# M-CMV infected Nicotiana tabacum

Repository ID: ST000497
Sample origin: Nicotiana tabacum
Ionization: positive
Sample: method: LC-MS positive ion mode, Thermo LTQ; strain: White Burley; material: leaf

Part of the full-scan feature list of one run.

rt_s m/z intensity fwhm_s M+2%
256 610.3 1.0e4 11 -
257 237.2 1.9e4 3 -
257 490.3 1.6e4 3 -
257 406.2 1.6e4 3 -
257 424.3 1.1e4 3 -
257 346.2 1.0e4 4 -
257 433.4 3.3e4 2 -
257 268.2 1.9e4 2 -
257 491.8 1.5e4 3 -
257 454.4 1.3e4 3 -
257 464.2 1.1e4 11 -
257 807.4 5.6e4 2 16
257 492.4 3.3e4 2 -
257 829.5 2.7e4 2 17
257 298.2 1.4e4 3 -
257 953.8 1.4e4 3 -
257 514.4 1.3e4 3 -
257 976.6 1.2e4 3 -
257 546.6 1.1e4 3 -
257 511.5 9.3e3 4 -
258 605.8 9.8e3 3 -
258 290.4 4.7e4 2 -
259 520.1 4.8e4 2 -
259 413.4 3.1e4 2 -
259 231.3 2.0e4 4 -
259 635.3 1.9e4 2 -
259 226.2 1.8e4 2 -
259 516.3 1.0e4 7 -
259 518.4 1.0e4 5 -
259 344.3 1.0e4 4 -
259 497.4 9.0e3 7 -
260 525.5 3.6e4 2 -
260 390.3 3.3e4 3 -
260 405.4 2.8e4 2 -
260 208.2 2.5e4 3 -
260 371.3 1.2e4 10 -
260 496.5 1.2e4 4 -
260 340.3 1.1e4 3 -
260 334.4 1.0e4 3 -
260 427.5 1.0e4 4 -
260 404.4 1.5e4 3 -
260 337.3 1.3e4 8 -
260 265.3 9.9e3 4 -
260 315.3 9.0e3 7 -
261 493.3 4.7e4 2 15
261 300.3 1.4e4 4 -
261 190.0 3.1e4 2 -
261 286.4 1.9e4 3 -
261 601.1 1.7e4 2 -
261 330.3 1.6e4 2 -
261 587.8 1.6e4 5 -
261 313.3 1.3e4 2 -
261 318.1 1.3e4 4 -
261 285.3 1.2e4 15 -
261 761.3 1.1e4 2 -
261 397.4 1.1e4 3 -
261 417.4 9.4e3 6 -
261 499.4 9.0e3 4 -
261 578.8 5.1e4 2 -
261 173.1 2.5e4 3 -
261 295.3 1.5e4 15 -
261 331.3 1.5e4 4 -
261 312.3 1.4e4 2 -
261 332.3 1.0e4 4 -
262 805.4 2.9e4 2 -
262 419.3 1.8e4 2 -
262 369.1 1.8e4 2 -
262 422.3 1.3e4 3 -
262 440.5 1.2e4 5 -
262 827.7 1.2e4 2 -
262 377.3 3.7e4 3 -
262 459.5 2.6e4 2 -
262 369.2 1.7e4 4 -
262 355.2 1.2e4 4 -
262 462.0 1.1e4 10 -
262 418.4 1.0e4 8 -
263 606.1 4.2e4 4 -
263 225.1 1.9e4 3 -
263 98.9 1.5e4 56 -
263 611.5 1.5e4 2 -
263 752.2 1.5e4 2 -
263 561.6 1.1e4 4 -
263 461.5 9.3e3 3 -
263 479.6 9.0e3 5 -
263 220.2 3.9e4 2 -
263 606.4 2.1e4 3 -
263 222.1 1.4e4 3 -
264 428.2 3.3e4 2 -
265 823.4 1.6e4 2 -
265 351.4 9.2e3 10 -
265 385.4 3.2e4 2 -
265 380.2 2.3e4 2 -
265 319.3 1.0e4 5 -
265 541.4 9.1e3 8 -
266 296.1 2.2e4 2 -
266 357.4 2.1e4 2 -
266 545.5 2.0e4 4 -
266 382.3 1.4e4 3 -
266 387.5 1.2e4 3 -
266 734.1 1.1e4 3 -
266 410.0 9.3e3 3 -
266 448.3 2.1e4 5 -
266 824.3 2.0e4 2 -
266 505.3 1.2e4 5 -
266 552.4 1.0e4 5 -
266 502.2 3.6e4 3 25
266 507.5 3.5e4 2 -
266 587.6 1.9e4 5 -
266 582.1 1.4e4 1 -
266 533.6 8.9e3 2 -
267 381.4 3.5e4 2 -
267 395.4 2.9e4 2 -
267 863.4 2.8e4 2 -
267 967.3 2.6e4 2 -
267 501.6 2.2e4 3 -
267 845.6 1.5e4 3 -
267 439.6 1.2e4 3 -
267 882.5 1.2e4 3 -
267 839.4 1.1e4 4 -
267 952.5 1.0e4 3 -
267 415.4 9.9e3 5 -
267 885.6 9.5e3 2 -
267 860.4 3.4e4 3 -
267 477.6 1.9e4 3 -
267 689.6 1.7e4 2 -
267 457.4 1.6e4 2 -
267 865.5 1.4e4 2 -
267 475.5 1.1e4 4 -
267 871.5 9.8e3 2 -
267 893.4 9.7e3 2 -
267 437.4 9.3e3 10 -
268 86.4 3.7e4 3 -
268 324.1 3.0e4 2 -
268 329.3 2.7e4 2 -
268 407.4 2.6e4 3 -
268 441.3 1.7e4 4 -
268 472.4 1.5e4 3 -
268 434.4 1.2e4 3 -
268 483.5 1.1e4 6 -
268 251.2 1.1e4 4 -
268 527.6 9.3e3 4 -
268 346.2 2.4e4 2 -
268 226.2 1.8e4 2 -
268 330.3 1.5e4 3 -
268 446.4 1.2e4 2 -
268 535.5 1.1e4 6 -
269 433.5 1.6e4 3 -
269 383.5 9.9e3 3 -
269 423.3 9.7e3 9 -
269 389.3 2.5e4 2 -
269 453.4 1.8e4 5 -
269 433.3 1.5e4 3 -
270 598.3 4.6e4 2 12
270 603.5 2.6e4 2 -
270 637.5 1.9e4 2 -
270 480.5 1.6e4 2 -
270 307.3 1.6e4 2 -
270 638.5 1.5e4 3 -
270 328.3 9.6e3 5 -
270 452.3 1.8e4 5 -
270 361.4 1.5e4 4 -
270 639.6 1.4e4 3 -
270 258.2 1.4e4 4 -
270 291.2 3.3e4 2 -
270 105.2 3.2e4 5 -
270 385.4 2.2e4 2 -
270 313.3 1.5e4 3 -
270 360.3 1.5e4 4 -
270 172.1 1.4e4 11 -
270 273.3 1.3e4 2 -
271 305.2 5.5e4 2 -
271 325.4 5.0e4 2 -
271 348.3 3.2e4 2 -
271 422.3 3.1e4 5 -
271 380.2 1.7e4 2 -
271 427.4 1.6e4 6 -
271 428.4 1.4e4 2 -
271 323.3 1.3e4 4 -
271 546.4 1.2e4 3 -
271 352.3 1.2e4 3 -
271 314.3 1.1e4 5 -
271 547.5 1.1e4 4 -
271 372.4 2.8e4 2 -
271 308.3 1.3e4 3 -
271 538.3 1.1e4 9 -
272 399.4 3.9e4 2 -
272 523.4 2.9e4 3 -
272 524.4 2.3e4 3 -
272 393.4 1.9e4 4 -
272 388.2 1.5e4 4 -
272 296.2 2.8e4 2 -
272 162.2 2.1e4 3 -
272 522.5 1.8e4 4 -
272 297.2 1.3e4 3 -
273 230.2 4.7e4 2 -
273 425.4 4.3e4 2 -
273 574.3 3.8e4 2 -
273 579.5 2.5e4 2 -
273 252.3 1.9e4 2 -
273 419.5 1.7e4 2 -
273 424.5 1.5e4 2 -
273 402.4 1.5e4 3 -
273 408.4 1.3e4 3 -
273 593.5 1.1e4 6 -
273 465.3 1.1e4 5 -
273 409.4 1.1e4 3 -
273 733.7 9.3e3 2 -
273 369.4 9.0e3 3 -
273 420.4 2.8e4 2 -
273 86.4 2.5e4 3 -
273 397.4 9.5e3 5 -
274 379.4 3.8e4 2 -
274 332.3 1.1e4 6 -
274 443.5 9.3e3 2 -
274 507.5 3.6e4 3 -
274 823.5 2.2e4 2 -
274 588.6 9.3e3 11 -
274 616.2 9.1e3 5 -
274 520.6 1.1e4 4 -
275 290.3 1.9e4 2 -
275 312.4 1.8e4 2 -
275 377.3 1.8e4 3 -
275 461.4 1.0e4 2 -
275 214.2 2.0e4 3 -
275 410.3 1.1e4 2 -
275 907.1 1.1e4 3 -
275 501.4 1.1e4 3 -
275 378.3 9.6e3 2 -
275 610.3 9.2e3 7 -
276 272.3 1.6e4 2 -
276 253.2 2.2e4 2 -
276 365.4 2.1e4 3 -
276 707.8 1.5e4 2 -
276 343.3 1.4e4 5 -
276 804.5 1.4e4 4 -
276 257.2 1.3e4 3 -
276 803.4 1.2e4 3 -
276 510.4 1.1e4 6 -
277 97.8 5.6e4 96 -
277 827.6 4.1e4 2 -
277 82.9 2.0e4 124 -
277 371.1 1.8e4 5 -
277 447.4 1.6e4 6 -
277 255.3 1.6e4 5 -
277 505.2 1.3e4 3 -
277 370.3 1.0e4 12 -
277 449.9 9.0e3 3 -
277 439.0 4.5e4 2 -
277 372.1 3.0e4 4 -
277 440.1 2.6e4 2 -
277 134.1 1.8e4 2 -
277 282.1 1.4e4 3 -
277 340.2 1.2e4 3 -
277 424.4 1.0e4 3 -
278 433.7 5.6e4 2 -
278 230.1 2.5e4 3 -
278 254.2 2.3e4 3 -
278 240.2 2.2e4 3 -
278 432.5 2.1e4 2 -
278 438.4 1.1e4 3 -
278 224.3 5.0e4 3 -
278 216.2 3.4e4 2 -
278 518.4 2.2e4 3 -
278 386.3 1.5e4 3 -
278 702.7 1.4e4 2 -
278 520.1 4.2e4 4 -
278 473.3 4.0e4 2 -
278 395.4 3.4e4 2 -
278 394.3 2.6e4 2 -
278 393.4 2.2e4 2 -
278 396.4 1.5e4 2 -
278 761.4 1.1e4 2 -
278 649.6 1.1e4 2 -
278 465.3 1.1e4 2 -
278 463.2 9.0e3 13 -
279 388.2 4.7e4 2 -
279 373.4 2.8e4 2 -
279 326.3 2.2e4 2 -
279 327.4 2.1e4 2 -
279 325.4 1.7e4 3 -
279 273.3 1.2e4 3 -
279 539.4 1.1e4 5 -
279 328.4 9.6e3 2 -
279 464.3 9.4e3 8 -
279 579.1 9.2e3 6 -
279 220.1 1.6e4 6 -
279 261.3 1.3e4 4 -
279 320.4 1.1e4 4 -
280 256.1 2.4e4 3 -
280 442.3 1.9e4 3 -
280 538.3 1.2e4 3 -
280 575.3 1.0e4 2 -
280 337.3 4.5e4 2 -
280 316.3 4.2e4 2 -
280 269.3 4.2e4 3 -
280 270.3 1.7e4 3 -
280 645.3 1.2e4 7 -
280 739.5 1.0e4 5 -
280 313.4 4.8e4 2 -
280 426.3 4.5e4 2 -
280 734.2 2.0e4 4 -
280 335.4 1.6e4 3 -
280 431.3 1.4e4 2 -
280 358.3 1.1e4 6 -
280 246.2 1.0e4 6 -
280 563.4 9.1e3 4 -
281 527.5 4.3e4 4 -
281 469.3 2.8e4 3 -
281 809.0 1.9e4 3 -
281 329.4 1.8e4 3 -
281 471.4 5.6e4 2 -
281 441.4 3.6e4 4 -
281 689.5 9.8e3 4 -
281 140.1 9.8e3 18 -
282 363.4 3.4e4 2 -
282 411.4 1.5e4 2 -
282 788.6 1.4e4 2 -
282 402.2 1.4e4 2 -
282 385.3 1.1e4 3 -
282 559.3 9.2e3 5 -
283 235.1 3.8e4 2 -
283 390.4 2.5e4 3 -
283 389.4 2.4e4 3 -
283 576.2 2.4e4 2 -
283 577.4 1.6e4 2 -
283 581.3 1.4e4 2 -
283 108.0 1.1e4 7 -
283 517.7 1.0e4 4 -
283 837.3 9.5e3 4 -
283 260.2 9.2e3 7 -
283 524.6 1.4e4 4 -
284 223.1 3.7e4 3 -
284 107.0 1.2e4 30 -
284 339.4 4.0e4 2 -
284 365.4 3.5e4 2 -
284 105.2 3.0e4 10 -
284 286.5 2.7e4 9 -
284 338.3 2.6e4 2 -
284 343.3 2.2e4 2 -
284 437.3 1.9e4 3 -
284 971.3 1.3e4 2 -
284 177.1 1.1e4 7 -
284 537.3 1.1e4 6 -
284 485.3 9.7e3 19 -
285 476.3 2.1e4 4 -
285 649.6 1.5e4 2 -
285 617.7 1.1e4 3 -
285 992.1 1.1e4 3 -
285 953.4 9.8e3 5 -
285 883.1 9.3e3 4 -
285 469.3 2.4e4 3 -
285 575.2 1.9e4 2 -
285 118.1 1.8e4 23 -
285 538.2 1.8e4 2 -
285 466.5 1.7e4 3 -
285 586.2 1.4e4 2 -
285 990.2 1.4e4 5 -
285 687.4 1.2e4 6 -
285 449.4 1.2e4 2 -
285 564.0 1.1e4 2 -
285 590.3 9.6e3 5 -
285 803.2 1.2e4 4 -
285 521.5 1.1e4 6 -
285 243.2 9.1e3 4 -
285 558.4 9.0e3 7 -
286 221.2 4.5e4 2 -
286 213.2 2.8e4 3 -
286 528.5 2.5e4 3 -
286 520.1 2.0e4 3 -
286 389.3 1.9e4 2 -
286 821.2 1.8e4 3 -
286 818.0 1.8e4 2 -
286 849.4 1.6e4 4 -
286 855.2 1.4e4 2 -
286 541.4 1.4e4 5 -
286 992.8 9.6e3 2 -
286 843.4 9.5e3 3 -
286 447.4 2.3e4 2 -
286 215.1 1.4e4 3 -
286 844.9 1.1e4 2 -
286 443.3 9.1e3 3 -
287 832.4 1.7e4 3 -
287 822.9 1.2e4 2 -
287 890.7 1.1e4 2 -
287 889.6 1.1e4 4 -
287 474.2 5.2e4 2 -
287 263.3 1.7e4 2 -
287 686.4 1.7e4 3 -
287 218.1 1.6e4 13 -
287 166.1 1.5e4 11 -
287 473.5 1.2e4 3 -
287 887.7 1.2e4 8 -
287 567.6 1.1e4 3 -
287 358.3 9.2e3 3 -
287 422.3 4.8e4 2 -
287 362.5 3.5e4 2 -
287 986.2 2.0e4 1 -
287 421.6 1.7e4 3 -
287 406.4 1.5e4 2 -
287 488.5 1.1e4 3 -
